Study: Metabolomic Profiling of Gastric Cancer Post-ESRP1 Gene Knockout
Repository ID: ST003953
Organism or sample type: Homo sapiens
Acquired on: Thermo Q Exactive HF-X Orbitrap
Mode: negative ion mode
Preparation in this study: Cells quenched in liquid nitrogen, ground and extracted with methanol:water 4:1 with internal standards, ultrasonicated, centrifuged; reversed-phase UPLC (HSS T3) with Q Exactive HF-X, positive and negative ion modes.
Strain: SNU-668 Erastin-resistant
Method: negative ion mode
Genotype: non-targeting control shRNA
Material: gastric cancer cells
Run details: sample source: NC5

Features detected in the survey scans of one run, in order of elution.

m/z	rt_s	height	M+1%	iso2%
442.6897	27	8.4e5	-	-
382.7336	27	7.6e5	-	-
352.7824	27	7.6e5	-	-
358.7073	27	7.3e5	-	-
426.7155	27	7.3e5	-	-
242.7900	27	7.3e5	-	-
326.7722	27	7.0e5	-	-
370.7536	27	6.9e5	-	-
140.9172	27	6.9e5	-	-
214.0174	27	6.3e5	-	-
344.7303	27	6.3e5	-	-
444.6863	27	6.1e5	-	-
484.6732	27	4.8e5	-	-
436.6814	27	4.6e5	-	-
418.7102	27	4.5e5	-	-
306.7876	27	3.7e5	-	-
444.7336	27	3.6e5	-	-
296.8214	27	3.3e5	-	-
284.7747	28	3.4e6	-	-
114.0186	28	3.0e6	-	-
228.0638	28	2.7e6	-	-
268.8008	28	2.7e6	-	-
176.0088	28	2.5e6	-	-
286.8193	28	2.5e6	-	-
286.7719	28	2.4e6	-	-
288.8164	28	2.3e6	-	-
203.0199	28	2.3e6	-	-
346.7746	28	2.0e6	-	-
112.8948	28	2.0e6	-	-
300.7486	28	1.9e6	-	-
282.7777	28	1.8e6	-	-
166.8598	28	1.8e6	-	-
266.8038	28	1.7e6	-	-
270.7979	28	1.7e6	-	-
226.8159	28	1.6e6	-	-
191.0012	28	1.6e6	-	-
210.8418	28	1.5e6	-	-
154.8799	28	1.5e6	-	-
211.9702	28	1.5e6	-	-
74.0236	28	1.5e6	-	-
168.8568	28	1.4e6	-	-
344.7777	28	1.4e6	-	-
208.8447	28	1.3e6	-	-
302.7459	28	1.3e6	-	-
224.8188	28	1.2e6	-	-
348.7718	28	1.1e6	-	-
304.7903	28	9.9e5	-	-
404.7331	28	9.7e5	-	-
178.0059	28	9.0e5	-	-
409.8817	28	8.7e5	-	-
155.0587	28	8.7e5	-	-
72.0080	28	8.5e5	-	-
360.7517	28	8.5e5	-	-
420.7072	28	8.4e5	-	-
212.8389	28	8.3e5	-	-
228.8129	28	8.2e5	-	-
342.7331	28	8.2e5	-	-
302.7931	28	8.1e5	-	-
406.7302	28	7.2e5	-	-
205.0169	28	7.1e5	-	-
272.7950	28	6.7e5	-	-
288.7690	28	6.7e5	-	-
393.9073	28	6.4e5	-	-
181.9653	28	6.2e5	-	-
227.9444	28	5.9e5	-	-
402.7362	28	5.8e5	-	-
204.9782	28	5.5e5	-	-
422.7045	28	5.2e5	-	-
240.7930	28	5.1e5	-	-
304.7430	28	5.1e5	-	-
269.9294	28	4.9e5	-	-
391.9109	28	4.7e5	-	-
350.7858	28	4.6e5	-	-
184.8310	28	4.5e5	-	-
424.7181	28	4.5e5	-	-
285.9033	28	4.0e5	-	-
182.8339	28	3.5e5	-	-
113.0346	28	3.7e6	-	-
188.0669	28	2.5e6	-	-
167.0221	28	1.9e6	-	-
127.0502	28	1.6e6	-	-
191.0667	28	1.5e6	-	-
181.0378	28	1.5e6	-	-
230.8576	28	1.2e6	-	-
191.9854	28	1.2e6	-	-
190.0381	28	1.1e6	-	-
395.9524	28	9.8e5	-	-
122.9842	28	8.0e5	-	-
272.0070	28	7.5e5	-	-
169.0192	28	7.3e5	-	-
275.9938	28	7.2e5	-	-
397.9491	28	6.5e5	-	-
277.9909	28	6.5e5	-	-
364.7458	28	6.4e5	-	-
411.9262	28	6.2e5	-	-
469.8845	28	5.9e5	-	-
176.0426	28	5.8e5	-	-
205.9622	28	5.8e5	-	-
529.8401	28	5.6e5	-	-
482.7072	28	4.9e5	-	-
333.9522	28	4.8e5	-	-
455.9084	28	4.8e5	-	-
291.9677	28	4.7e5	-	-
407.8847	28	4.7e5	-	-
181.0710	28	4.6e5	-	-
356.8243	28	3.3e5	-	-
292.0721	29	3.7e6	-	-
168.8354	29	3.6e6	-	-
195.8102	29	3.4e6	-	-
266.0046	29	3.0e6	-	-
172.8293	29	3.0e6	-	-
225.9860	29	2.9e6	-	-
164.8353	29	2.6e6	-	-
565.0466	29	2.5e6	-	-
206.0010	29	2.2e6	-	-
199.8044	29	2.0e6	-	-
135.8938	29	1.9e6	-	-
354.0720	29	1.6e6	-	-
202.0827	29	1.6e6	-	-
287.9865	29	1.6e6	-	-
300.0487	29	1.6e6	-	-
219.9779	29	1.4e6	-	-
219.0450	29	1.3e6	-	-
294.0691	29	1.3e6	-	-
174.8281	29	1.3e6	-	-
229.0115	29	1.2e6	-	-
241.9601	29	1.2e6	-	-
346.9912	29	1.2e6	-	-
303.9603	29	1.1e6	-	-
155.8647	29	1.1e6	-	-
219.0617	29	1.0e6	-	-
157.0610	29	9.9e5	-	-
275.0539	29	9.9e5	-	-
246.0728	29	9.6e5	-	-
152.9950	29	9.1e5	-	-
361.9189	29	8.9e5	-	-
227.9830	29	8.8e5	-	-
189.0509	29	7.8e5	-	-
259.1046	29	7.3e5	-	-
165.0396	29	7.0e5	-	-
281.9783	29	6.6e5	-	-
345.9448	29	6.5e5	-	-
302.1007	29	5.8e5	-	-
471.8817	29	5.1e5	-	-
230.0067	29	4.2e5	-	-
272.8503	29	3.0e5	-	-
187.0372	29	3.0e6	-	-
272.0652	29	2.6e6	-	-
445.0523	29	2.5e6	-	-
294.0472	29	2.2e6	-	-
205.0824	29	1.6e6	-	-
234.0438	29	1.3e6	-	-
175.0847	29	1.3e6	-	-
232.0935	29	1.2e6	-	-
244.0225	29	1.2e6	-	-
352.0056	29	1.2e6	-	-
248.0208	29	1.2e6	-	-
189.0343	29	1.1e6	-	-
290.0055	29	9.3e5	-	-
579.0256	29	9.0e5	-	-
299.9188	29	7.2e5	-	-
292.0025	29	6.9e5	-	-
367.9794	29	6.6e5	-	-
425.9379	29	6.0e5	-	-
158.8458	29	6.0e5	-	-
137.8908	29	5.6e5	-	-
209.0662	29	5.5e5	-	-
439.0846	29	4.7e5	-	-
362.9649	29	4.6e5	-	-
128.8911	29	3.9e5	-	-
347.9637	29	3.7e5	-	-
523.0756	30	1.5e6	-	-
343.9944	30	1.5e6	-	-
260.0886	30	1.5e6	-	-
686.0135	30	1.1e6	-	-
644.0295	30	9.9e5	-	-
268.0858	30	8.4e5	-	-
748.0137	30	8.2e5	-	-
428.0260	30	5.3e5	-	-
119.9460	30	5.1e5	-	-
203.0668	30	2.7e6	-	-
187.0186	30	1.7e6	-	-
233.0775	30	1.7e6	-	-
366.0566	30	9.9e5	-	-
290.0991	30	5.6e5	-	-
321.2060	31	2.2e6	-	-
347.0744	31	1.9e6	-	-
269.0544	31	1.6e6	-	-
266.0704	31	1.4e6	-	-
426.0215	31	1.2e6	-	-
114.0550	31	7.6e5	-	-
289.1151	31	4.5e5	-	-
273.1202	31	3.3e5	-	-
290.0879	31	3.3e5	-	-
322.0442	31	2.9e6	-	-
540.0530	31	2.9e6	19	-
380.9867	31	2.0e6	-	-
105.0183	31	1.9e6	-	-
199.0372	31	1.4e6	-	-
404.0138	31	9.6e5	-	-
